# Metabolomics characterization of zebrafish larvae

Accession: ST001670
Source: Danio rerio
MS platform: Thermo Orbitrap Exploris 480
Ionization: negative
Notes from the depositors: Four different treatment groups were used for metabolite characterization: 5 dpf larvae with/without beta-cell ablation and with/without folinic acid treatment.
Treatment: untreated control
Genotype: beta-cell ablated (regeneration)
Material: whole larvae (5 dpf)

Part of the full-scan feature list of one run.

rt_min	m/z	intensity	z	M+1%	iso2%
9.52	262.976	5.9e4	-	-	-
9.52	478.975	5.8e4	-	-	-
9.53	141.010	2.0e5	-	-	-
9.53	125.005	2.0e5	-	-	-
9.53	492.990	8.5e4	-	-	-
9.53	413.003	7.8e4	-	-	-
9.54	83.025	5.2e5	-	-	-
9.54	99.006	4.8e5	-	-	-
9.54	119.035	4.2e5	-	-	-
9.54	143.021	3.0e5	-	-	-
9.54	98.025	2.9e5	-	-	-
9.54	178.973	2.6e5	-	-	-
9.54	75.009	2.1e5	-	-	-
9.54	106.041	1.7e5	-	-	-
9.54	141.011	1.6e5	-	-	-
9.54	112.052	1.6e5	-	-	-
9.54	331.000	1.5e5	-	-	-
9.54	109.041	1.2e5	-	-	-
9.54	97.041	1.1e5	-	-	-
9.54	166.994	8.6e4	-	-	-
9.54	364.961	8.6e4	-	-	-
9.54	344.979	8.6e4	-	-	-
9.54	84.991	7.8e4	-	-	-
9.54	96.009	5.7e4	-	-	-
9.55	185.043	6.1e5	1	7	-
9.55	171.027	2.0e5	-	-	-
9.55	88.004	1.2e5	-	-	-
9.55	168.028	7.5e4	-	-	-
9.55	335.034	6.8e4	-	-	-
9.55	576.952	5.6e4	-	-	-
9.58	221.031	1.2e5	-	-	-
9.58	165.023	5.3e4	-	-	-
9.58	149.094	5.3e4	-	-	-
9.60	251.059	5.6e4	-	-	-
9.62	99.006	2.4e5	-	-	-
9.63	109.986	3.6e5	-	-	-
9.64	134.047	1.2e5	-	-	-
9.67	119.035	3.2e5	-	-	-
9.69	112.986	3.3e5	-	-	-
9.77	155.066	5.3e4	-	-	-
9.78	96.970	5.2e5	-	-	-
9.78	124.002	4.3e5	-	-	-
9.78	78.959	5.8e4	-	-	-
9.80	121.030	2.0e5	-	-	-
9.83	101.024	1.1e5	-	-	-
9.84	83.025	2.0e5	-	-	-
9.84	98.025	9.1e4	-	-	-
9.85	112.986	2.7e5	-	-	-
9.87	96.970	5.8e5	-	-	-
9.87	119.035	3.1e5	-	-	-
9.87	78.959	5.7e4	-	-	-
9.88	116.929	1.3e5	-	-	-
9.90	96.970	5.5e5	-	-	-
9.90	124.002	3.4e5	-	-	-
9.93	126.965	3.7e5	-	-	-
9.93	120.032	1.8e5	1	8	-
9.93	75.009	1.5e5	-	-	-
9.93	88.004	1.3e5	-	-	-
9.93	98.025	1.2e5	-	-	-
9.95	112.986	2.1e5	-	-	-
9.99	85.004	4.1e5	-	-	-
10.04	96.970	5.8e5	-	-	-
10.04	116.929	2.0e5	-	-	-
10.06	124.002	2.9e5	-	-	-
10.06	83.025	2.6e5	-	-	-
10.06	88.004	9.9e4	-	-	-
10.07	101.024	1.1e5	-	-	-
10.08	103.015	1.2e5	-	-	-
10.11	120.032	2.1e5	-	-	-
10.11	202.091	7.0e4	-	-	-
10.11	202.089	6.9e4	-	-	-
10.12	112.986	1.9e5	-	-	-
10.18	96.970	5.9e5	-	-	-
10.18	119.035	4.1e5	-	-	-
10.18	124.002	2.7e5	-	-	-
10.18	83.025	2.2e5	1	7	-
10.18	112.986	1.9e5	-	-	-
10.22	120.032	1.8e5	1	9	-
10.23	121.030	2.3e5	-	-	-
10.23	103.015	1.2e5	-	-	-
10.29	121.030	2.5e5	-	-	-
10.29	98.025	1.1e5	-	-	-
10.29	102.020	9.0e4	-	-	-
10.36	120.032	1.8e5	-	-	-
10.36	98.025	1.2e5	-	-	-
10.37	85.004	4.3e5	1	3	-
10.37	106.041	1.0e5	-	-	-
10.38	124.002	1.9e5	-	-	-
10.38	88.004	1.0e5	-	-	-
10.43	116.929	2.9e5	-	-	-
10.43	202.091	5.9e4	-	-	-
10.49	120.032	1.6e5	-	-	-
10.49	93.009	1.0e5	-	-	-
10.54	202.091	6.3e4	-	-	-
10.58	85.004	5.0e5	-	-	-
10.58	121.030	2.6e5	-	-	-
10.58	75.009	1.7e5	-	-	-
10.58	98.025	1.5e5	-	-	-
10.58	83.025	1.5e5	-	-	-
10.59	103.004	5.9e4	-	-	-
10.59	117.019	5.8e4	-	-	-
10.62	94.981	2.8e5	-	-	-
10.62	227.101	2.2e5	-	-	-
10.62	174.947	1.4e5	-	-	-
10.62	213.086	9.0e4	-	-	-
10.63	146.102	2.3e5	1	7	-
10.63	152.109	2.3e5	-	-	-
10.63	235.116	1.0e5	-	-	-
10.63	241.086	9.1e4	-	-	-
10.63	243.075	8.3e4	-	-	-
10.63	147.030	7.8e4	-	-	-
10.63	319.063	7.5e4	-	-	-
10.63	171.030	5.9e4	-	-	-
10.64	196.994	3.7e5	-	-	-
10.64	120.032	2.4e5	-	-	-
10.65	94.981	3.3e5	-	-	-
10.65	196.054	7.9e4	-	-	-
10.65	221.031	7.4e4	-	-	-
10.65	505.988	7.2e4	-	-	-
10.65	269.212	5.7e4	-	-	-
10.66	127.001	4.8e5	-	-	-
10.66	112.986	4.1e5	-	-	-
10.66	116.929	3.4e5	-	-	-
10.66	124.002	2.9e5	-	-	-
10.66	131.083	2.2e5	-	-	-
10.66	119.017	1.2e5	-	-	-
10.66	102.020	9.8e4	-	-	-
10.66	109.986	5.9e4	-	-	-
10.67	85.004	5.2e5	-	-	-
10.67	133.014	5.1e5	-	-	-
10.67	130.087	7.0e4	-	-	-
10.70	83.025	1.5e5	-	-	-
10.70	252.988	7.5e4	-	-	-
10.71	270.003	1.9e5	1	11	-
10.71	202.066	6.6e4	-	-	-
10.71	202.091	6.0e4	-	-	-
10.72	126.965	4.3e5	-	-	-
10.72	93.021	1.2e5	-	-	-
10.72	256.961	5.3e4	-	-	-
10.73	101.024	1.8e5	-	-	-
10.73	103.015	1.2e5	-	-	-
10.73	187.120	1.1e5	-	-	-
10.75	124.002	2.9e5	-	-	-
10.75	134.047	1.1e5	-	-	-
10.75	271.999	7.0e4	-	-	-
10.75	165.040	6.9e4	-	-	-
10.76	112.986	3.7e5	-	-	-
10.76	179.038	2.8e5	-	-	-
10.76	129.019	5.6e4	-	-	-
10.77	156.001	1.0e5	-	-	-
10.77	202.091	5.5e4	-	-	-
10.78	121.030	3.4e5	-	-	-
10.78	74.025	8.1e4	-	-	-
10.79	173.958	1.3e5	-	-	-
10.79	255.108	1.2e5	-	-	-
10.79	174.108	1.1e5	-	-	-
10.80	191.020	3.5e5	-	-	-
10.80	183.113	2.6e5	-	-	-
10.80	166.984	2.3e5	-	-	-
10.80	265.075	1.9e5	-	-	-
10.80	227.005	1.5e5	-	-	-
10.80	243.062	1.1e5	-	-	-
10.81	89.024	1.5e5	-	-	-
10.83	111.020	7.0e4	-	-	-
10.84	116.929	3.3e5	-	-	-
10.84	232.979	2.4e5	-	-	-
10.84	137.028	1.7e5	-	-	-
10.84	179.056	9.1e4	-	-	-
10.86	78.959	8.0e4	-	-	-
10.86	151.040	7.0e4	-	-	-
10.89	112.986	3.7e5	-	-	-
10.90	121.030	3.1e5	-	-	-
10.91	218.964	6.4e4	-	-	-
10.93	145.098	5.5e5	-	-	-
10.94	112.986	3.2e5	-	-	-
10.96	202.091	5.9e4	-	-	-
10.97	115.040	1.6e5	-	-	-
10.98	85.004	5.1e5	-	-	-
10.99	112.986	3.4e5	-	-	-
10.99	202.091	6.4e4	-	-	-
11.01	121.029	4.1e5	-	-	-
11.01	101.024	2.1e5	-	-	-
11.01	232.925	1.8e5	-	-	-
11.03	182.032	6.9e4	-	-	-
11.05	89.024	1.4e5	-	-	-
11.05	154.947	1.3e5	-	-	-
11.06	112.986	3.4e5	-	-	-
11.06	174.954	8.3e4	-	-	-
11.06	157.123	7.7e4	-	-	-
11.06	256.236	5.6e4	-	-	-
11.09	140.986	2.1e5	-	-	-
11.09	112.052	1.5e5	-	-	-
11.10	156.997	1.1e5	-	-	-
11.11	116.929	4.7e5	-	-	-
11.12	101.024	1.9e5	-	-	-
11.12	208.935	1.8e5	-	-	-
11.12	96.009	5.9e4	-	-	-
11.12	250.982	5.7e4	-	-	-
11.15	120.032	2.1e5	-	-	-
11.16	202.066	7.4e4	-	-	-
